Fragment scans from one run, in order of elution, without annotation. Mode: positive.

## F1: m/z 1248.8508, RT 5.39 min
mz,intensity
839.5626,999
840.5661,524
431.2744,424
841.5671,169
432.2773,109
818.5856,92
426.3185,76
427.3256,59
819.5885,56
817.5790,48

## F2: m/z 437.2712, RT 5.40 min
mz,intensity
355.2614,999
409.1790,277
356.2594,198
407.1813,186
427.1935,186
428.1967,154
419.2912,129
357.2684,122
373.2714,108
213.1584,97

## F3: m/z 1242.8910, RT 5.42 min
mz,intensity
426.3159,999
431.2760,571
817.5846,484
839.5728,355
818.5841,338
373.2683,207
432.2791,172
381.3071,140
835.6083,122
834.6069,121

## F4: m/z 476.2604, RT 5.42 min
mz,intensity
355.2621,999
465.2506,868
447.2379,419
356.2663,290
466.2525,223
432.2754,115
448.2450,111
373.2695,103
337.2482,78
245.1541,73

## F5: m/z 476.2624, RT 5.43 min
mz,intensity
355.2628,999
465.2511,777
447.2394,390
432.2785,287
466.2526,246
356.2711,201
189.1295,144
373.2715,122
431.2612,121
467.2618,120

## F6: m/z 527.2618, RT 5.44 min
mz,intensity
431.2749,999
432.2838,238
273.1964,144
355.2632,62
449.2803,55
301.1882,52
145.1045,51
433.2752,51
160.1149,47
525.2795,41

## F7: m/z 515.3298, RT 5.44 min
mz,intensity
515.3309,999
393.1249,706
467.2701,393
431.2474,344
449.2568,283
195.0968,130
413.2329,110
177.0582,98
179.0989,94
513.3025,94

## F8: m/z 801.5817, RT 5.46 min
mz,intensity
355.2625,999
373.2720,627
356.2639,255
357.2741,237
374.2759,132
337.2533,108
389.2680,88
391.2839,69
358.2827,45
159.1172,40

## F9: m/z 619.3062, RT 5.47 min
mz,intensity
148.0074,999
484.2482,777
540.0048,594
395.2531,542
502.2617,522
619.3034,500
485.2528,274
477.9901,232
558.0117,201
520.2650,195

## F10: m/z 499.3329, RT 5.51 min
mz,intensity
499.3386,999
497.3190,118
319.2387,66
209.1175,63
225.1095,57
453.2546,50
337.2505,46
211.1530,39
213.1619,38
185.1364,36

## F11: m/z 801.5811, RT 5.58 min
mz,intensity
357.2767,999
355.2616,661
373.2721,449
358.2801,282
356.2651,237
374.2757,136
339.2674,73
161.1348,69
221.1539,69
391.2806,67

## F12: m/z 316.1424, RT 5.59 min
mz,intensity
180.1038,999
240.0546,254
258.0643,192
242.0699,165
181.1068,104
124.0808,101
134.0977,87
204.0314,79
120.0830,79
206.0493,75

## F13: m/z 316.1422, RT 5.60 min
mz,intensity
180.1034,999
242.0700,290
240.0540,234
258.0662,155
181.1068,141
224.0597,76
204.0343,75
138.0935,72
124.0794,50
206.0516,43

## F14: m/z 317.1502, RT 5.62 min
mz,intensity
180.1034,999
242.0698,242
240.0550,183
258.0649,166
181.1054,95
224.0611,85
204.0328,81
206.0494,51
196.0635,49
138.0959,43

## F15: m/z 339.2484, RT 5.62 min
mz,intensity
180.1036,999
242.0693,374
240.0551,245
224.0569,196
258.0643,176
138.0945,125
206.0495,116
181.1067,94
222.0455,87
196.0640,71

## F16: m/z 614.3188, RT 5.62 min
mz,intensity
313.1516,999
325.1508,662
180.1027,311
315.1658,263
303.1684,239
202.0853,176
327.1664,157
314.1527,116
326.1559,86
305.1868,58

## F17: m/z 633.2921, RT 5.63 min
mz,intensity
365.1360,999
347.1281,709
180.1024,674
536.2313,617
367.1540,579
631.2783,463
508.2066,425
366.1446,315
329.1165,312
633.2949,312

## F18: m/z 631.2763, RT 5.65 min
mz,intensity
365.1381,999
180.1037,819
347.1246,630
367.1521,575
508.2049,485
329.1117,319
536.2324,278
303.1705,265
349.1416,241
506.1857,224

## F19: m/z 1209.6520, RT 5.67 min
mz,intensity
615.3120,999
617.3267,641
616.3165,414
618.3342,184
619.3427,99
303.1730,49
313.1515,47
593.3302,41
325.1496,25
208.0648,22

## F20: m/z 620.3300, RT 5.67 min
mz,intensity
202.0845,999
315.1658,870
313.1512,833
325.1500,491
230.0428,414
327.1652,320
314.1529,270
316.1696,193
617.3263,190
618.3291,167

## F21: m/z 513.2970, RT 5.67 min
mz,intensity
180.1030,999
303.1681,385
365.1361,278
347.1208,197
367.1508,156
465.2490,123
181.1072,115
304.1695,92
493.2357,83
510.2549,83

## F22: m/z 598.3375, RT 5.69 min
mz,intensity
180.1029,999
181.1060,162
303.1688,155
162.0569,110
208.0605,89
304.1716,69
190.0511,60
462.2641,34
305.1840,33
182.1057,27

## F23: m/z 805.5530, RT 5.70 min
mz,intensity
413.2646,999
414.2675,313
415.2772,188
357.2794,42
416.2898,20

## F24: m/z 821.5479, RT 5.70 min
mz,intensity
413.2645,999
431.2743,670
429.2571,341
414.2662,290
355.2595,115
432.2744,110
415.2759,69
430.2661,67
357.2791,60
303.1702,57

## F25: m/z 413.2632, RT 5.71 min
mz,intensity
413.2616,999
411.2687,113
107.0893,77
133.0989,77
93.0773,72
257.1172,66
95.0915,65
147.1173,60
159.1178,59
163.1469,54

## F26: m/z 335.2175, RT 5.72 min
mz,intensity
180.1041,999
242.0686,272
258.0634,248
222.0478,180
204.0333,143
181.1012,125
138.0938,120
124.0801,113
240.0524,100
120.0882,86

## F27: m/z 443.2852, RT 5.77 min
mz,intensity
443.2870,999
235.1032,141
153.0987,138
173.1358,123
431.2498,103
357.2766,79
429.2353,65
147.1180,59
425.2750,57
231.0861,55

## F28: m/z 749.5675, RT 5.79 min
mz,intensity
357.2785,999
359.2165,933
353.1960,828
371.2114,569
354.2011,429
337.2322,373
358.2812,324
338.2368,216
372.2108,213
357.2126,175

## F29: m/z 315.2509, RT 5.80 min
mz,intensity
95.0918,999
109.1047,414
81.0762,370
131.0893,339
107.0906,290
161.1362,266
93.0735,243
145.1038,225
119.0892,210
117.0723,204

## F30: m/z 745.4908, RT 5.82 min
mz,intensity
353.1978,999
371.2073,968
337.2311,343
372.2105,227
354.2024,200
357.2754,173
338.2386,118
351.2096,88
355.2076,84
430.2561,71

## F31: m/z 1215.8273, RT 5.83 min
mz,intensity
823.5386,999
824.5430,497
825.5460,147
1215.8384,87
821.5284,83
822.5251,58
826.5464,34
415.2834,22

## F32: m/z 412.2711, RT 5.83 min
mz,intensity
357.2774,999
358.2818,392
339.2646,220
161.1353,142
235.1684,133
147.1205,132
201.1662,105
109.1076,96
95.0898,93
261.1818,93

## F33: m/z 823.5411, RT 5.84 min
mz,intensity
431.2749,999
823.5389,509
415.2786,272
432.2777,235
429.2584,157
357.2784,105
337.2336,102
430.2607,79
821.5245,70
433.2765,63

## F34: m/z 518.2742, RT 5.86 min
mz,intensity
465.2528,999
447.2368,532
449.2566,467
431.2498,339
448.2404,335
429.2324,300
466.2526,232
413.2390,179
432.2505,153
450.2588,152

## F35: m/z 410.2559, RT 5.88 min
mz,intensity
309.2570,999
355.2619,950
356.2659,366
337.2496,359
310.2604,344
373.2730,330
357.2759,183
401.2524,169
215.1803,163
374.2741,138

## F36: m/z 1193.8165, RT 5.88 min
mz,intensity
413.2641,999
803.5388,563
804.5460,362
414.2686,245
805.5541,70
431.2776,48
391.2829,44
415.2679,37

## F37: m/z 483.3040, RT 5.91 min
mz,intensity
483.3038,999
228.0483,569
333.2369,242
435.2444,212
256.0396,192
209.1144,182
149.0982,146
447.2363,139
145.1035,123
203.0546,118

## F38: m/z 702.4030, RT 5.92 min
mz,intensity
333.1806,999
334.1840,236
474.2603,154
229.1517,88
287.1758,87
310.2363,67
116.0718,62
315.1624,52
446.2573,51
199.1805,49

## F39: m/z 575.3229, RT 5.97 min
mz,intensity
271.1805,999
299.1743,416
319.1841,214
272.1835,182
300.1797,80
172.1176,78
206.1003,69
158.0983,66
116.0754,64
347.1771,62

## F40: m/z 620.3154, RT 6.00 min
mz,intensity
230.0420,999
620.3184,470
413.2643,205
231.0458,88
208.0609,56
414.2701,52
431.2697,32
190.0503,30
540.0010,30
162.0579,27

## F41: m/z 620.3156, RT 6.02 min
mz,intensity
230.0424,999
620.3149,362
413.2643,200
231.0437,91
540.0020,85
520.2698,43
475.9926,41
484.2489,36
148.0052,32
414.2660,31

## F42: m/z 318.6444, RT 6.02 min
mz,intensity
282.0268,999
222.0047,358
264.0181,273
238.0365,272
300.0364,269
107.0883,268
246.0076,262
256.0476,260
254.0367,245
165.0918,222

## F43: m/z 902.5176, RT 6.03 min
mz,intensity
437.1897,999
438.1932,202
485.3157,104
439.1954,57
484.3074,43
486.3058,36
488.3094,36
303.1714,33
413.2606,29
487.2900,29

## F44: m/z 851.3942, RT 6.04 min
mz,intensity
437.1899,999
438.1977,277
208.0563,146
355.2669,120
636.2871,98
808.0066,68
190.0497,54
81.0646,41
395.2411,39
209.0864,37

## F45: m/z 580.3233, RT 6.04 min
mz,intensity
146.0625,999
355.2647,624
192.0631,616
174.0531,575
190.0520,493
162.0560,437
208.0580,397
356.2684,151
163.0605,133
246.0043,102

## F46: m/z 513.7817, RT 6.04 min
mz,intensity
355.2611,999
465.2469,351
511.3044,291
447.2450,270
356.2686,241
357.2760,191
271.1856,150
282.0273,150
373.2723,143
190.0529,126

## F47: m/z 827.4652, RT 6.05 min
mz,intensity
437.1938,999
438.1947,351
208.0600,199
300.2660,130
636.2857,124
137.0983,99
654.3119,90
355.2601,84
190.0529,79
299.2511,79

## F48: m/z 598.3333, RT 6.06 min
mz,intensity
162.0570,999
208.0609,639
190.0514,462
355.2619,412
163.0600,95
356.2656,95
209.0637,70
180.1039,58
191.0545,50
337.2477,44

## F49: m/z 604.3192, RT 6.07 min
mz,intensity
214.0482,999
604.3195,257
215.0531,102
413.2638,99
162.0562,67
355.2583,63
122.1035,51
180.1034,40
230.0041,36
216.0576,36

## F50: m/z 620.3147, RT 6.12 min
mz,intensity
230.0420,999
540.0042,447
413.2692,357
477.9875,139
520.2635,130
148.0056,122
502.2504,109
331.9497,101
558.0134,99
231.0500,95

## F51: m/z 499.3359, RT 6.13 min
mz,intensity
499.3369,999
399.2495,42
497.3344,41
195.0022,35
120.0848,33
479.3078,32
145.1055,27
482.3063,27
165.0937,27
497.2815,26

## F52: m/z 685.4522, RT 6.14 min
mz,intensity
685.4557,999
683.4805,140
277.2191,90
371.2041,80
151.1177,70
495.2802,54
681.1872,54
299.1318,51
223.0901,51
97.0704,48

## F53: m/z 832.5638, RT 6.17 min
mz,intensity
440.2755,999
299.2567,572
441.2787,252
422.2652,190
437.1914,114
300.2623,94
438.1937,70
357.2737,57
423.2686,55
437.2590,49

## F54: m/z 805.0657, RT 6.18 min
mz,intensity
415.2794,999
608.4182,255
608.9201,216
357.2769,197
416.2825,191
433.2902,174
410.3235,125
609.4211,92
375.2876,64
358.2802,56

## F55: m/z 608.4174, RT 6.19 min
mz,intensity
357.2766,999
358.2803,265
449.2560,78
339.2654,64
467.2611,61
608.4159,40
431.2449,38
359.2813,36
412.2713,30
450.2580,29

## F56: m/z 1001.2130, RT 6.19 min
mz,intensity
608.4182,999
608.9203,822
609.4221,397
805.0657,155
804.5660,146
609.9195,99
805.5648,65
357.2743,61
610.4196,58
806.0746,43

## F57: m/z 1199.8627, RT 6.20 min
mz,intensity
807.5724,999
415.2797,774
808.5751,682
416.2831,192
809.5787,175
433.2902,118
608.4185,62
608.9197,53
434.2942,30
417.2864,29

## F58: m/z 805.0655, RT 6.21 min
mz,intensity
415.2794,999
608.4185,307
608.9200,248
416.2826,185
433.2904,167
357.2766,152
609.4221,100
410.3247,99
375.2877,50
358.2809,41

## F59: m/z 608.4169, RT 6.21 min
mz,intensity
357.2763,999
358.2798,263
449.2552,82
467.2640,71
608.4139,67
339.2676,47
412.2691,44
359.2828,34
431.2469,26
450.2579,26

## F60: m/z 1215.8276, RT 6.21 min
mz,intensity
823.5379,999
824.5412,547
825.5446,162
431.2546,139
432.2574,39
826.5521,32
433.2584,20

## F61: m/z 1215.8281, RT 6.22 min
mz,intensity
823.5380,999
824.5405,502
825.5452,158
431.2546,114
821.5254,33
432.2570,27
826.5450,26

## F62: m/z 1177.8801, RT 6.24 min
mz,intensity
357.2769,999
785.5908,827
375.2876,472
786.5944,429
358.2802,250
376.2912,122
787.5979,119
767.5798,94
783.5762,85
393.2979,62

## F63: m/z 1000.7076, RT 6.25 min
mz,intensity
608.4201,999
607.4124,860
608.9194,705
607.9144,512
357.2737,364
821.5207,226
609.4188,224
375.2898,171
606.9006,125
822.5307,122

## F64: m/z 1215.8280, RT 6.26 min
mz,intensity
823.5392,999
821.5234,685
824.5433,467
822.5291,429
825.5349,212
413.2670,184
431.2538,151
827.5342,111
429.2392,92
415.2771,88

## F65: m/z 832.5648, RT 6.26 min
mz,intensity
440.2747,999
299.2576,912
422.2634,235
300.2639,202
441.2778,196
437.2556,195
437.1893,170
357.2752,158
413.2658,87
443.3099,79

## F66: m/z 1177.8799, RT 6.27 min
mz,intensity
357.2767,999
785.5907,648
375.2871,469
786.5937,316
358.2798,269
376.2917,121
787.5982,93
767.5794,68
783.5777,64
393.2981,60

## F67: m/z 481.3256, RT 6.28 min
mz,intensity
184.0753,999
437.2615,474
104.1117,250
481.3303,246
438.2663,128
435.2502,111
397.2620,99
306.2751,92
357.2814,83
451.2733,63

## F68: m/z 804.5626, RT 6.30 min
mz,intensity
415.2804,999
413.2646,474
433.2917,149
416.2860,142
414.2694,126
357.2753,76
410.3252,58
375.2858,39
608.4176,27
411.3288,23

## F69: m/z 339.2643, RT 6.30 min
mz,intensity
184.2081,999
186.2240,967
105.0776,611
202.2227,570
321.2528,406
133.1043,383
322.2589,353
183.0241,298
197.1344,275
241.1946,272

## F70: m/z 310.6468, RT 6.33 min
mz,intensity
266.0328,999
240.0534,314
238.0410,245
284.0433,158
267.0358,156
248.0191,145
222.0423,130
230.0097,111
171.1209,97
184.0076,93

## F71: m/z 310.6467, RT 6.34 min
mz,intensity
266.0338,999
240.0548,179
230.0102,168
248.0247,132
267.0392,132
238.0397,85
293.2102,85
227.1796,84
109.1085,68
197.1341,68

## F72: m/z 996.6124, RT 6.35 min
mz,intensity
604.3240,999
605.3270,489
192.0663,165
606.3286,112
355.2563,61
583.3484,53
415.2745,45
601.3536,32
582.3406,32
547.3392,28

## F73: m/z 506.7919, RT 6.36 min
mz,intensity
355.2633,999
357.2768,891
266.0319,445
356.2673,345
415.2794,285
358.2882,261
184.0779,233
284.0442,192
261.1817,149
230.0117,143

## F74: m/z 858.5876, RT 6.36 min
mz,intensity
393.2581,999
488.3144,674
394.2640,269
489.3224,201
430.3119,180
466.3349,137
448.3204,117
391.2500,54
490.3218,53
469.2252,39

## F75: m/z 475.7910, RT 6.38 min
mz,intensity
449.2562,999
184.0742,746
415.2812,661
467.2669,642
431.2440,546
280.1511,469
240.0985,459
450.2586,406
473.3193,368
473.1982,337

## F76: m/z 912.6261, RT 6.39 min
mz,intensity
520.3378,999
521.3403,361
184.0759,122
104.1119,85
522.3441,71
542.3175,60
502.3232,54
543.3154,20

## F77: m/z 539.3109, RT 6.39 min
mz,intensity
483.2460,999
104.1120,458
146.9842,104
484.2518,67
483.1904,53
357.2775,42
86.1015,35
480.4811,24
502.3288,21
337.2686,21

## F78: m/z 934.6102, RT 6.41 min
mz,intensity
542.3209,999
104.1101,261
543.3257,223
483.2508,184
544.3408,120
358.2755,76
191.0656,70
147.0454,68
484.2380,66
281.1830,60

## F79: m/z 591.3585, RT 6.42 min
mz,intensity
335.2101,999
363.2040,453
222.1268,428
188.1466,231
336.2142,164
229.1529,139
591.3642,127
180.1030,121
364.2153,110
214.0472,96

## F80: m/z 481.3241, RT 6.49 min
mz,intensity
481.3271,999
437.2589,204
397.2701,138
465.2977,134
464.2794,125
161.1328,119
149.1343,116
438.2716,102
414.2489,100
229.1635,98

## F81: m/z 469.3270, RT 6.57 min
mz,intensity
469.3267,999
184.0716,125
159.1147,97
204.1505,73
467.3088,69
145.0308,67
193.1563,65
147.1147,59
467.2571,59
177.0465,57

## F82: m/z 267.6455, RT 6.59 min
mz,intensity
184.0764,999
104.1108,566
216.9798,472
228.9788,428
190.9644,390
185.0788,268
112.9949,202
198.9690,195
125.0037,192
136.9319,170

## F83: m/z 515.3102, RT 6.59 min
mz,intensity
459.2456,999
104.1113,429
313.2720,97
460.2488,92
146.9830,49
478.3212,41
513.3469,33
86.1048,32
513.3215,30
449.2542,28

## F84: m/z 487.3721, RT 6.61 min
mz,intensity
487.3734,999
148.0115,118
484.3179,117
93.0757,91
124.9967,78
313.2787,76
104.1123,71
231.0924,58
371.1760,57
413.2428,57

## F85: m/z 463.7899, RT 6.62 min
mz,intensity
189.1279,999
149.0987,548
191.1119,311
175.1167,298
431.2446,298
449.2523,268
384.9284,216
135.1223,214
119.0900,211
151.0786,190

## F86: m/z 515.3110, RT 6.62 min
mz,intensity
459.2479,999
104.1127,251
513.3027,163
513.3499,158
449.2563,114
146.9850,96
477.2435,80
467.2696,74
460.2467,71
255.1213,65

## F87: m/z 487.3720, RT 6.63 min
mz,intensity
487.3747,999
484.3109,208
165.0921,74
426.2065,68
313.2678,67
485.3326,67
455.3507,67
485.3006,64
311.1910,62
119.0895,55

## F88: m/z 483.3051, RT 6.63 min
mz,intensity
483.3030,999
481.3243,425
437.2632,243
333.2364,200
184.0712,168
313.2734,94
438.2629,90
481.3703,87
159.1203,71
329.1995,69

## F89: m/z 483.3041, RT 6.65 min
mz,intensity
483.3040,999
333.2374,216
481.3248,173
437.2616,121
151.0788,58
178.1213,52
355.1369,51
184.0769,48
334.2351,42
165.0926,41

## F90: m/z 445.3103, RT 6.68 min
mz,intensity
445.3114,999
165.0916,247
109.1041,164
189.1249,110
281.1406,100
149.0992,95
151.0795,82
185.1390,81
289.1605,78
115.0897,75

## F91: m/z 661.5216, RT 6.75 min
mz,intensity
279.2294,999
297.2414,210
280.2324,118
261.2188,82
269.1810,82
485.3590,66
161.1387,60
502.2302,60
371.2175,53
195.1781,51

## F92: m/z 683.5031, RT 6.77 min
mz,intensity
683.5039,999
425.2125,72
104.1113,64
393.2599,63
681.4529,50
681.4087,46
149.1001,39
409.2121,37
457.3081,35
353.2048,35

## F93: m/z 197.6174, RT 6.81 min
mz,intensity
174.9757,999
192.9857,295
194.9921,258
176.9797,256
138.9520,138
193.0386,137
165.0076,126
95.0890,117
189.0451,116
156.9635,112

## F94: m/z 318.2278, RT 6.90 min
mz,intensity
133.1001,999
161.1358,999
93.0721,987
107.0892,958
245.2312,853
197.0840,787
275.0775,776
207.1721,758
137.0960,747
109.1065,699

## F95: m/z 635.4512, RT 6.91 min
mz,intensity
355.2140,999
337.2032,691
356.2165,184
338.2054,135
635.4557,31
378.2281,25
357.2203,21

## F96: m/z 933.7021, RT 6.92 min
mz,intensity
635.4536,999
355.2136,463
636.4567,397
337.2033,329
356.2186,107
637.4622,92
338.2064,51
378.2319,26

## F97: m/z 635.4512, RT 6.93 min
mz,intensity
355.2136,999
337.2038,638
338.2051,172
356.2160,133
339.2056,35
357.2153,34
378.2305,28
635.4432,24

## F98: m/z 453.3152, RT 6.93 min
mz,intensity
453.3173,999
115.0404,370
137.0630,173
123.0486,92
361.2732,82
337.1945,68
135.1225,66
355.2087,64
177.0921,63
451.2905,58

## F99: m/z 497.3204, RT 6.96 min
mz,intensity
497.3202,999
184.0765,353
107.0893,64
104.1108,60
495.3038,50
268.1433,42
155.0113,38
477.2055,38
161.1360,33
207.0153,31

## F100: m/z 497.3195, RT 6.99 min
mz,intensity
497.3221,999
184.0738,258
495.3004,108
151.0796,88
263.1246,70
187.1565,68
135.0813,63
299.1573,62
333.2430,56
209.1384,47

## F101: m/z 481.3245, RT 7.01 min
mz,intensity
481.3277,999
187.0388,187
317.2432,149
184.0705,119
337.2091,109
437.2486,94
123.0495,65
165.0900,65
310.1428,65
224.0914,61

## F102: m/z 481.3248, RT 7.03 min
mz,intensity
481.3277,999
337.2096,84
437.2472,74
351.1700,60
224.0870,59
215.1438,39
310.3048,38
165.0944,36
204.1893,36
282.1044,31

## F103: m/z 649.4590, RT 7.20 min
mz,intensity
649.4622,999
337.2295,147
335.2085,119
359.3097,88
109.1041,82
647.4529,81
293.1339,68
192.1564,64
274.0607,62
336.2208,61

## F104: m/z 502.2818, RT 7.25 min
mz,intensity
451.2744,999
433.2605,532
452.2783,309
415.2454,183
434.2740,158
397.2360,124
443.3551,119
416.2535,110
125.0429,92
451.2134,82

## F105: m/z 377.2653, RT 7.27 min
mz,intensity
151.0785,999
191.1078,276
152.0785,101
335.1715,82
303.1910,72
173.1334,71
205.1249,63
123.0822,60
181.0870,55
137.1346,53

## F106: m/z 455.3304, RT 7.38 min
mz,intensity
455.3313,999
115.0418,245
93.0770,67
175.0324,65
199.0685,65
132.0544,58
379.2513,53
363.2904,53
294.0979,52
261.1803,51

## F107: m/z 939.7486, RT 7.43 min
mz,intensity
639.4847,999
640.4893,391
357.2270,100
641.4872,95
375.2408,64
339.2197,25

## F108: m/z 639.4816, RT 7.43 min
mz,intensity
357.2281,999
339.2182,562
375.2401,456
358.2330,116
639.4844,116
376.2419,109
340.2202,104
359.2274,52
321.2081,49
380.2436,26

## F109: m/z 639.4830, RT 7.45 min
mz,intensity
357.2287,999
339.2203,579
375.2427,488
358.2323,297
639.4901,278
321.2084,194
376.2433,99
317.2054,95
542.2641,81
86.1056,79

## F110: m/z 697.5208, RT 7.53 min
mz,intensity
697.5172,999
346.2690,109
657.1746,81
553.2710,68
267.1705,67
375.3328,57
189.1440,56
211.1337,54
87.0458,53
222.1062,53

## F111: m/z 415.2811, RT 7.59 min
mz,intensity
165.0922,999
137.0993,283
121.1045,139
175.1163,107
95.0889,92
166.0931,79
241.0923,71
137.0676,69
161.1418,65
255.1224,60

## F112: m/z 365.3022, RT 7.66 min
mz,intensity
123.0477,999
111.0456,172
137.0619,123
138.1365,63
327.0974,61
171.0287,60
283.8215,60
95.0425,55
333.2416,55
147.1185,53

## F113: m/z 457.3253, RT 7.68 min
mz,intensity
457.3254,999
137.0618,132
321.2764,104
133.1055,93
145.1005,76
177.0866,76
138.0959,72
123.0451,68
139.0474,66
123.1217,66

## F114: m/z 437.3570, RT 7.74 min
mz,intensity
337.2026,999
319.1950,323
355.2140,152
109.1088,123
338.1978,84
119.0961,67
329.3039,62
123.0423,61
131.0818,59
185.0483,59

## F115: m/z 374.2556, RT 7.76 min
mz,intensity
337.2035,999
149.0143,741
263.2372,569
109.1051,380
167.0240,347
355.2158,245
319.1932,232
131.0051,226
223.0481,192
133.1036,188

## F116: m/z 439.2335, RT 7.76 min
mz,intensity
337.2030,999
338.2091,291
319.1916,266
355.2124,138
123.0484,66
339.2078,42
131.0067,38
295.1631,30
177.0167,29
241.9170,28

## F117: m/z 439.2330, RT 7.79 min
mz,intensity
337.2047,999
338.2064,195
319.1942,137
355.2144,97
320.1973,84
205.1224,82
165.0947,50
189.0937,47
157.0997,37
216.1175,35

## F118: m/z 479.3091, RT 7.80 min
mz,intensity
479.3117,999
395.2514,223
327.1870,68
187.0387,61
109.1082,58
396.2528,51
328.1978,48
129.0561,46
176.9157,46
167.0978,45

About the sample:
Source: Mus musculus
Mass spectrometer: maXis 4G
Preparation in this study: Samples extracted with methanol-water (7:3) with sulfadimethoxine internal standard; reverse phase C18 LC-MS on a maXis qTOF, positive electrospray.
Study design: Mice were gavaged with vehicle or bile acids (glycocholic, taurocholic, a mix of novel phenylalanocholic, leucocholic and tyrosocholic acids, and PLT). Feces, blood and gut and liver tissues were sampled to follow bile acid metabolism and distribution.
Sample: treatment: glycocholic acid gavage; time: time point 2; extract: methanol-water (7:3); material: feces
Study: Bile acids gavage experiment
